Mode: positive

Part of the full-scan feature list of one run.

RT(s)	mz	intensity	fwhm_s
1002	619.428	5.9e1	6
1002	645.482	4.7e1	4
1002	585.484	9.6e1	9
1002	477.396	8.5e1	5
1002	597.486	7.1e1	4
1002	448.374	6.7e1	5
1002	511.391	5.8e1	5
1003	621.574	1.2e2	6
1003	553.529	1.2e2	7
1003	633.589	1.1e2	9
1003	637.615	8.8e1	2
1003	443.326	8.4e1	26
1003	597.603	7.2e1	5
1003	513.510	5.1e1	8
1003	368.304	5.1e1	14
1003	589.518	1.2e2	9
1003	684.584	1.2e2	6
1003	613.503	1.1e2	12
1003	527.428	1.0e2	8
1003	668.591	9.1e1	3
1003	425.364	7.4e1	4
1003	745.568	5.8e1	5
1003	570.583	5.0e1	14
1003	718.544	4.4e1	3
1003	713.590	4.2e1	4
1004	568.457	1.2e2	10
1004	571.455	1.2e2	4
1004	658.597	1.1e2	6
1004	660.620	1.1e2	9
1004	584.479	1.0e2	4
1004	513.400	9.1e1	13
1004	744.574	7.8e1	5
1004	377.300	5.5e1	7
1004	624.181	5.0e1	6
1004	395.327	4.9e1	6
1004	653.664	3.5e1	5
1004	539.515	1.2e2	4
1004	466.416	1.2e2	9
1004	638.628	1.0e2	10
1004	643.538	9.9e1	7
1004	453.392	9.6e1	4
1004	714.596	9.4e1	6
1004	397.324	6.8e1	6
1004	541.430	6.8e1	6
1004	793.559	5.7e1	4
1004	541.537	5.3e1	3
1004	675.492	4.3e1	8
1004	802.593	3.4e1	3
1005	607.571	1.4e2	13
1005	549.494	1.3e2	12
1005	626.539	1.2e2	6
1005	642.548	1.2e2	4
1005	490.419	9.8e1	12
1005	627.526	9.0e1	8
1005	470.454	7.4e1	18
1005	690.664	7.2e1	8
1005	399.303	7.0e1	5
1005	651.653	6.4e1	4
1005	716.540	5.5e1	11
1005	403.298	5.2e1	8
1005	727.588	4.6e1	4
1005	693.683	4.0e1	3
1005	359.232	3.5e1	11
1005	644.588	1.3e2	24
1005	621.595	1.3e2	3
1005	479.418	1.1e2	15
1005	664.641	1.1e2	16
1005	505.431	1.0e2	18
1005	449.367	9.8e1	11
1005	473.359	9.3e1	10
1005	366.308	9.2e1	6
1005	501.386	7.9e1	3
1005	628.475	5.8e1	3
1005	706.689	5.7e1	4
1005	457.339	5.4e1	9
1005	419.329	5.4e1	7
1005	660.486	5.0e1	5
1005	382.330	4.2e1	4
1005	708.703	4.0e1	8
1005	215.126	3.7e1	6
1005	753.633	3.5e1	4
1006	532.469	1.4e2	9
1006	551.506	1.4e2	6
1006	662.639	1.3e2	8
1006	439.381	9.9e1	19
1006	598.498	9.8e1	4
1006	499.389	8.0e1	6
1006	497.473	7.6e1	5
1006	672.509	7.1e1	7
1006	625.632	5.3e1	4
1006	336.291	4.6e1	7
1006	477.401	9.9e1	7
1006	652.636	9.9e1	6
1006	465.405	9.8e1	4
1006	703.538	7.9e1	3
1006	732.691	5.9e1	5
1006	725.603	4.9e1	4
1006	789.591	4.5e1	9
1006	409.345	4.3e1	2
1007	532.462	1.4e2	19
1007	584.486	1.3e2	9
1007	595.570	1.3e2	6
1007	521.466	1.2e2	20
1007	523.486	1.1e2	8
1007	447.344	1.0e2	8
1007	498.489	8.8e1	13
1007	475.383	8.7e1	11
1007	102.086	6.6e1	3
1007	705.507	6.2e1	5
1007	354.283	6.0e1	13
1007	426.392	5.4e1	8
1007	385.277	4.4e1	6
1007	730.688	4.4e1	8
1007	451.384	1.1e2	40
1007	379.296	1.1e2	7
1007	690.656	9.5e1	4
1007	453.402	8.9e1	13
1007	637.611	8.8e1	4
1007	569.564	7.8e1	6
1007	394.328	7.7e1	10
1007	702.661	7.1e1	10
1007	381.318	6.3e1	9
1007	412.372	4.6e1	10
1007	406.328	4.5e1	10
1007	251.184	3.5e1	4
1008	640.550	1.2e2	6
1008	393.308	1.2e2	18
1008	589.528	1.1e2	5
1008	677.624	8.3e1	6
1008	688.639	8.3e1	9
1008	655.542	7.9e1	4
1008	555.556	6.7e1	20
1008	547.476	1.2e2	11
1008	553.535	9.6e1	3
1008	682.600	9.3e1	19
1008	685.569	9.3e1	4
1008	661.622	6.4e1	4
1008	625.620	5.3e1	5
1008	611.625	4.4e1	4
1009	619.573	1.3e2	14
1009	850.225	1.1e2	5
1009	659.503	1.1e2	15
1009	459.338	1.1e2	5
1009	463.388	1.0e2	20
1009	641.528	9.6e1	3
1009	671.564	9.4e1	8
1009	699.572	9.3e1	4
1009	423.342	8.8e1	6
1009	488.396	8.3e1	16
1009	585.477	1.0e2	3
1009	473.352	1.0e2	8
1009	599.500	9.5e1	11
1009	217.101	8.0e1	10
1009	435.358	7.1e1	11
1009	513.502	5.5e1	5
1009	718.689	4.9e1	4
1009	444.336	3.7e1	4
1010	544.459	1.1e2	7
1010	380.318	8.0e1	20
1010	425.367	6.8e1	4
1010	495.338	5.8e1	4
1010	663.444	5.7e1	3
1010	369.310	5.6e1	13
1010	195.124	3.4e1	7
1010	601.491	1.4e2	7
1010	640.534	1.3e2	7
1010	587.478	1.2e2	5
1010	664.643	1.2e2	10
1010	654.562	1.1e2	10
1010	366.312	1.0e2	15
1010	476.404	9.3e1	21
1010	668.576	9.0e1	9
1010	501.400	8.1e1	4
1010	462.394	7.6e1	4
1010	429.300	6.8e1	5
1010	291.252	5.5e1	11
1010	709.568	5.4e1	6
1011	626.533	1.4e2	5
1011	540.535	1.2e2	5
1011	637.622	8.5e1	6
1011	484.479	7.3e1	31
1011	653.521	6.8e1	5
1011	597.601	6.8e1	6
1011	489.327	6.7e1	6
1011	651.638	5.9e1	5
1011	772.575	5.9e1	5
1011	336.287	5.2e1	7
1011	749.528	5.1e1	4
1011	601.503	1.3e2	6
1011	621.588	1.2e2	9
1011	657.540	1.1e2	5
1011	540.429	8.4e1	10
1011	692.673	8.1e1	7
1011	422.360	6.8e1	12
1011	686.530	6.5e1	5
1011	550.172	5.4e1	5
1011	458.348	4.1e1	5
1012	598.513	1.1e2	5
1012	513.404	1.1e2	18
1012	461.372	1.0e2	6
1012	678.656	9.0e1	3
1012	497.378	6.5e1	6
1012	460.366	6.3e1	7
1012	102.091	6.2e1	6
1012	395.334	4.5e1	4
1012	749.517	4.4e1	6
1012	832.628	4.4e1	7
1012	504.440	1.4e2	5
1012	498.388	1.4e2	12
1012	610.601	1.3e2	10
1012	633.579	1.3e2	3
1012	539.512	1.2e2	5
1012	481.428	1.0e2	8
1012	617.567	9.5e1	5
1012	461.367	9.0e1	5
1012	501.388	8.1e1	4
1012	500.411	6.9e1	6
1012	405.309	6.1e1	16
1012	625.621	6.0e1	3
1012	411.356	5.8e1	8
1012	704.517	5.5e1	5
1012	557.083	4.5e1	3
1013	635.599	1.3e2	15
1013	657.553	1.1e2	4
1013	527.415	1.0e2	8
1013	464.408	1.0e2	11
1013	511.482	9.5e1	3
1013	477.394	9.3e1	4
1013	597.487	7.6e1	9
1013	550.164	6.6e1	5
1013	474.375	6.4e1	3
1013	519.128	4.2e1	5
1013	603.523	1.4e2	3
1013	535.475	1.3e2	14
1013	519.449	1.1e2	16
1013	559.485	9.2e1	4
1013	488.408	6.9e1	4
1013	691.663	6.7e1	4
1013	533.348	6.4e1	4
1013	527.526	6.1e1	6
1013	718.699	4.6e1	6
1014	589.518	1.4e2	9
1014	642.575	1.2e2	7
1014	575.508	1.2e2	10
1014	700.552	1.1e2	3
1014	517.430	9.9e1	6
1014	699.581	9.8e1	8
1014	690.660	8.6e1	3
1014	371.290	7.5e1	5
1014	597.592	7.5e1	6
1014	702.667	6.1e1	6
1014	789.596	5.3e1	4
1014	479.415	1.2e2	9
1014	623.604	1.0e2	5
1014	627.522	1.0e2	11
1014	596.481	8.8e1	6
1014	497.465	8.3e1	10
1014	644.476	7.6e1	13
1014	486.388	7.3e1	13
1014	660.475	6.5e1	8
1014	575.400	6.2e1	3
1014	483.363	5.2e1	4
1014	383.327	5.0e1	3
1014	349.291	4.7e1	4
1015	601.501	1.3e2	4
1015	451.387	1.1e2	6
1015	487.366	1.1e2	8
1015	463.386	9.4e1	4
1015	595.480	7.9e1	6
1015	367.305	6.5e1	28
1015	291.246	5.5e1	9
1015	630.578	1.4e2	5
1015	661.605	1.1e2	4
1015	688.647	9.2e1	9
1015	499.394	9.0e1	9
1015	704.668	7.2e1	6
1015	665.660	5.7e1	6
1015	500.507	5.1e1	5
1016	759.198	1.1e2	17
1016	666.666	8.1e1	10
1016	704.674	7.5e1	21
1016	727.597	7.1e1	3
1016	675.640	6.8e1	3
1016	584.495	1.3e2	3
1016	547.475	1.2e2	6
1016	459.340	8.9e1	8
1016	583.586	7.7e1	4
1016	655.552	7.6e1	4
1016	582.472	7.3e1	5
1016	742.583	4.6e1	6
1017	568.458	1.4e2	50
1017	466.413	1.3e2	9
1017	461.359	1.1e2	4
1017	789.447	1.1e2	5
1017	725.355	9.2e1	4
1017	313.229	5.4e1	8
1017	382.322	4.8e1	14
1017	848.556	1.3e2	4
1017	792.533	1.2e2	3
1017	815.507	1.1e2	4
1017	543.431	1.1e2	12
1017	752.471	1.0e2	3
1017	597.474	8.5e1	4
1017	759.393	7.4e1	3
1017	426.394	6.0e1	5
1017	694.700	4.0e1	5
1018	613.498	1.1e2	4
1018	450.397	1.0e2	10
1018	817.527	8.2e1	3
1018	847.551	7.2e1	4
1018	801.457	7.1e1	2
1018	652.560	7.1e1	4
1018	354.282	5.8e1	3
1018	747.504	1.3e2	5
1018	652.645	8.2e1	6
1018	669.558	7.9e1	5
1018	659.601	6.7e1	5
1018	408.355	6.1e1	3
1019	542.425	1.4e2	6
1019	1084.797	9.9e1	3
1019	483.443	8.3e1	6
1019	611.617	5.2e1	3
1019	704.192	1.2e2	4
1019	516.435	1.0e2	22
1019	617.555	9.3e1	5
1019	718.676	5.9e1	3
1019	716.679	5.8e1	7
1019	403.299	5.4e1	4
1020	553.534	1.3e2	12
1020	561.492	1.2e2	4
1020	638.627	1.2e2	9
1020	544.464	1.2e2	9
1020	686.621	1.1e2	6
1020	463.391	9.4e1	4
1020	719.515	5.3e1	6
1020	698.588	1.4e2	33
1020	507.444	1.3e2	2
1020	226.178	9.7e1	5
1020	683.560	9.0e1	4
1020	623.513	8.4e1	3
1020	597.591	7.8e1	4
1020	484.477	6.7e1	7
1020	175.147	4.9e1	4
1021	406.324	1.0e2	6
1021	459.348	1.0e2	12
1021	322.308	9.8e1	4
1021	193.158	8.0e1	3
1021	211.170	5.6e1	4
1021	685.570	1.1e2	13
1021	569.455	9.7e1	4
1021	583.582	9.2e1	25
1021	384.341	8.2e1	8
1021	322.304	7.4e1	4
1021	541.527	6.5e1	5
1022	649.623	1.3e2	10
1022	643.542	1.2e2	4
1022	599.495	1.2e2	8
1022	726.625	1.0e2	15
1022	601.533	8.9e1	6
1022	501.396	8.5e1	3
1022	639.515	7.7e1	5
1022	250.178	7.6e1	4
1022	652.532	6.7e1	7
1022	619.438	6.3e1	5
1022	733.544	5.7e1	5
1022	660.615	1.4e2	17
1022	954.583	1.2e2	7
1022	647.592	1.2e2	13
1022	659.499	9.5e1	18
1022	790.577	8.6e1	12
1022	651.635	8.4e1	9
1022	555.437	7.6e1	7
1022	596.482	7.3e1	5
1022	768.650	5.8e1	8
1022	433.343	5.5e1	17
1022	741.629	5.0e1	7
1023	485.375	1.4e2	16
1023	452.401	1.3e2	16
1023	557.442	1.3e2	10
1023	450.387	1.0e2	5
1023	760.202	9.6e1	19
1023	569.565	9.6e1	23
1023	439.384	8.6e1	4
1023	397.332	7.0e1	9
1023	959.547	6.7e1	4
1023	955.599	6.2e1	6
1023	832.626	5.6e1	3
1023	383.332	4.6e1	6
1023	598.507	1.4e2	6
1023	700.543	1.4e2	7
1023	476.405	1.2e2	26
1023	405.311	8.2e1	17
1023	713.602	8.0e1	8
1023	486.389	7.8e1	6
1023	471.351	7.0e1	2
1023	554.426	6.5e1	11
1023	421.344	6.3e1	19
1023	457.344	6.2e1	7
1023	427.387	5.4e1	22
1023	525.398	5.4e1	8
